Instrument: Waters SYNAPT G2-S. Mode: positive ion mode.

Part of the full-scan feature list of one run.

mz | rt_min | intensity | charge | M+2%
280.094 | 3.67 | 4.3e2 | - | -
122.054 | 3.67 | 2.2e2 | - | -
159.111 | 3.67 | 2.0e2 | - | -
213.886 | 3.67 | 1.3e2 | - | -
284.238 | 3.69 | 4.5e2 | - | -
131.076 | 3.69 | 2.3e2 | - | -
240.886 | 3.69 | 1.8e2 | - | -
136.928 | 3.69 | 1.4e2 | - | -
193.926 | 3.70 | 4.3e2 | - | -
145.030 | 3.70 | 2.8e2 | - | -
126.965 | 3.70 | 2.5e2 | - | -
218.928 | 3.70 | 1.9e2 | - | -
112.964 | 3.70 | 1.5e2 | - | -
214.915 | 3.71 | 5.4e2 | - | -
161.007 | 3.71 | 4.0e2 | - | -
99.963 | 3.71 | 3.5e2 | - | -
220.935 | 3.71 | 2.3e2 | - | -
133.061 | 3.71 | 2.0e2 | - | -
227.124 | 3.71 | 1.2e2 | - | -
131.925 | 3.73 | 3.2e2 | - | -
162.108 | 3.73 | 2.8e2 | - | -
217.102 | 3.73 | 2.2e2 | - | -
96.930 | 3.73 | 1.8e2 | - | -
168.991 | 3.73 | 1.1e2 | - | -
114.959 | 3.75 | 3.4e2 | - | -
192.944 | 3.75 | 2.4e2 | - | -
120.005 | 3.75 | 2.1e2 | - | -
182.025 | 3.75 | 1.7e2 | - | -
151.917 | 3.75 | 1.4e2 | - | -
152.974 | 3.75 | 1.4e2 | - | -
138.984 | 3.75 | 1.3e2 | - | -
284.235 | 3.76 | 3.1e2 | - | -
195.908 | 3.76 | 2.5e2 | - | -
272.878 | 3.76 | 2.2e2 | - | -
218.864 | 3.76 | 1.7e2 | - | -
130.002 | 3.81 | 3.1e2 | - | -
174.145 | 3.81 | 2.8e2 | - | -
110.002 | 3.81 | 2.3e2 | - | -
190.939 | 3.81 | 1.9e2 | - | -
280.098 | 3.82 | 5.6e2 | - | -
105.027 | 3.82 | 2.8e2 | - | -
172.128 | 3.82 | 2.3e2 | - | -
195.118 | 3.83 | 1.6e2 | - | -
155.970 | 3.83 | 1.2e2 | - | -
160.958 | 3.83 | 1.2e2 | - | -
192.936 | 3.85 | 4.7e2 | - | -
127.973 | 3.86 | 4.8e2 | - | -
270.917 | 3.86 | 1.7e2 | - | -
121.966 | 3.86 | 1.1e2 | - | -
199.176 | 3.88 | 4.1e2 | - | -
170.092 | 3.88 | 3.3e2 | - | -
161.092 | 3.88 | 3.2e2 | - | -
139.959 | 3.88 | 3.0e2 | - | -
179.059 | 3.88 | 2.4e2 | - | -
144.977 | 3.88 | 1.8e2 | - | -
154.984 | 3.88 | 1.7e2 | - | -
194.935 | 3.88 | 1.7e2 | - | -
229.140 | 3.89 | 3.4e2 | - | -
195.999 | 3.89 | 2.7e2 | - | -
135.038 | 3.89 | 1.3e2 | - | -
98.966 | 3.91 | 2.5e2 | - | -
186.936 | 3.91 | 2.4e2 | - | -
214.138 | 3.91 | 1.5e2 | - | -
95.967 | 3.92 | 4.8e2 | - | -
136.916 | 3.92 | 2.6e2 | - | -
177.945 | 3.92 | 2.3e2 | - | -
197.125 | 3.92 | 2.0e2 | - | -
86.012 | 3.92 | 1.8e2 | - | -
70.935 | 3.92 | 1.2e2 | - | -
150.911 | 3.92 | 1.2e2 | - | -
114.978 | 3.94 | 1.6e2 | - | -
115.972 | 3.95 | 1.7e2 | - | -
163.033 | 3.95 | 1.7e2 | - | -
116.021 | 3.95 | 9.5e1 | - | -
230.888 | 3.96 | 6.7e2 | - | -
216.097 | 3.96 | 1.9e2 | - | -
168.008 | 3.96 | 1.5e2 | - | -
112.046 | 4.00 | 7.6e1 | - | -
284.240 | 4.02 | 2.9e2 | - | -
158.970 | 4.02 | 2.2e2 | - | -
112.961 | 4.02 | 1.6e2 | - | -
171.974 | 4.02 | 1.4e2 | - | -
104.002 | 4.03 | 5.9e2 | - | -
115.001 | 4.03 | 2.5e2 | - | -
159.111 | 4.03 | 2.2e2 | - | -
131.076 | 4.03 | 2.1e2 | - | -
191.914 | 4.03 | 1.8e2 | - | -
103.949 | 4.03 | 1.3e2 | - | -
193.915 | 4.03 | 7.4e1 | - | -
209.979 | 4.05 | 3.2e2 | - | -
182.981 | 4.05 | 2.2e2 | - | -
143.954 | 4.05 | 2.2e2 | - | -
150.909 | 4.05 | 2.2e2 | - | -
163.070 | 4.05 | 1.4e2 | - | -
164.124 | 4.05 | 1.3e2 | - | -
189.938 | 4.05 | 1.1e2 | - | -
140.956 | 4.06 | 3.6e2 | - | -
220.931 | 4.06 | 1.8e2 | - | -
138.985 | 4.06 | 1.5e2 | - | -
125.980 | 4.08 | 4.3e2 | - | -
176.979 | 4.08 | 4.1e2 | - | -
140.063 | 4.08 | 1.8e2 | - | -
272.877 | 4.08 | 1.4e2 | - | -
136.916 | 4.10 | 1.5e2 | - | -
96.932 | 4.10 | 1.5e2 | - | -
102.948 | 4.10 | 1.3e2 | - | -
98.963 | 4.11 | 3.1e2 | - | -
268.908 | 4.11 | 2.9e2 | - | -
156.956 | 4.11 | 1.2e2 | - | -
127.974 | 4.13 | 4.5e2 | - | -
151.917 | 4.13 | 1.6e2 | - | -
149.017 | 4.14 | 4.2e2 | - | -
168.949 | 4.14 | 1.8e2 | - | -
109.963 | 4.16 | 2.2e2 | - | -
413.274 | 4.16 | 1.8e2 | - | -
241.880 | 4.16 | 1.6e2 | - | -
172.973 | 4.16 | 1.5e2 | - | -
115.959 | 4.16 | 1.3e2 | - | -
172.981 | 4.16 | 1.1e2 | - | -
126.981 | 4.17 | 4.3e2 | - | -
192.937 | 4.17 | 3.4e2 | - | -
161.091 | 4.17 | 3.1e2 | - | -
144.987 | 4.17 | 1.9e2 | - | -
159.111 | 4.17 | 1.1e2 | - | -
172.129 | 4.19 | 3.0e2 | - | -
192.946 | 4.19 | 2.9e2 | - | -
186.937 | 4.19 | 1.4e2 | - | -
154.963 | 4.19 | 1.3e2 | - | -
124.966 | 4.19 | 1.2e2 | - | -
127.950 | 4.23 | 2.1e2 | - | -
189.934 | 4.23 | 2.0e2 | - | -
136.071 | 4.23 | 1.6e2 | - | -
183.108 | 4.25 | 2.9e2 | - | -
209.924 | 4.25 | 2.8e2 | - | -
96.965 | 4.25 | 2.3e2 | - | -
182.026 | 4.25 | 1.8e2 | - | -
235.167 | 4.25 | 1.6e2 | - | -
125.957 | 4.25 | 1.3e2 | - | -
140.997 | 4.27 | 4.1e2 | - | -
115.972 | 4.27 | 1.4e2 | - | -
103.949 | 4.27 | 1.3e2 | - | -
174.144 | 4.28 | 2.8e2 | - | -
101.958 | 4.28 | 2.1e2 | - | -
168.008 | 4.28 | 1.5e2 | - | -
181.118 | 4.28 | 1.4e2 | - | -
82.007 | 4.30 | 2.1e2 | - | -
187.122 | 4.30 | 1.7e2 | - | -
179.103 | 4.30 | 1.7e2 | - | -
191.914 | 4.30 | 1.1e2 | - | -
144.978 | 4.30 | 1.0e2 | - | -
116.969 | 4.31 | 5.4e2 | - | -
170.973 | 4.31 | 4.5e2 | - | -
284.237 | 4.31 | 3.7e2 | - | -
209.978 | 4.31 | 3.1e2 | - | -
88.008 | 4.31 | 1.3e2 | - | -
138.958 | 4.33 | 3.0e2 | - | -
190.932 | 4.33 | 2.6e2 | - | -
429.249 | 4.33 | 2.4e2 | - | -
115.000 | 4.33 | 1.7e2 | - | -
85.021 | 4.33 | 1.3e2 | - | -
192.940 | 4.34 | 4.0e2 | - | -
195.999 | 4.34 | 2.4e2 | - | -
138.985 | 4.34 | 2.0e2 | - | -
142.954 | 4.34 | 1.9e2 | - | -
136.917 | 4.34 | 1.4e2 | - | -
142.959 | 4.36 | 2.7e2 | - | -
170.091 | 4.36 | 2.6e2 | - | -
100.925 | 4.36 | 2.4e2 | - | -
177.944 | 4.36 | 2.1e2 | - | -
160.961 | 4.36 | 1.9e2 | - | -
183.109 | 4.37 | 3.8e2 | - | -
179.059 | 4.37 | 2.9e2 | - | -
177.122 | 4.37 | 2.9e2 | - | -
92.960 | 4.37 | 2.6e2 | - | -
189.937 | 4.37 | 2.3e2 | - | -
183.090 | 4.37 | 1.4e2 | - | -
179.987 | 4.37 | 1.0e2 | - | -
170.971 | 4.38 | 2.5e2 | - | -
223.905 | 4.38 | 2.3e2 | - | -
174.124 | 4.38 | 1.9e2 | - | -
232.889 | 4.38 | 1.6e2 | - | -
139.970 | 4.38 | 1.4e2 | - | -
414.277 | 4.38 | 1.2e2 | - | -
177.951 | 4.42 | 1.5e2 | - | -
89.064 | 4.42 | 1.5e2 | - | -
143.957 | 4.44 | 1.5e2 | - | -
122.090 | 4.45 | 2.2e2 | - | -
86.012 | 4.45 | 1.8e2 | - | -
184.988 | 4.47 | 4.9e2 | - | -
214.139 | 4.47 | 2.2e2 | - | -
192.158 | 4.47 | 1.6e2 | - | -
114.958 | 4.48 | 3.7e2 | - | -
282.905 | 4.48 | 1.4e2 | - | -
111.962 | 4.50 | 4.1e2 | - | -
93.968 | 4.50 | 1.9e2 | - | -
114.977 | 4.50 | 1.5e2 | - | -
112.949 | 4.50 | 1.0e2 | - | -
138.960 | 4.51 | 3.6e2 | - | -
140.961 | 4.51 | 3.3e2 | - | -
195.117 | 4.51 | 2.6e2 | - | -
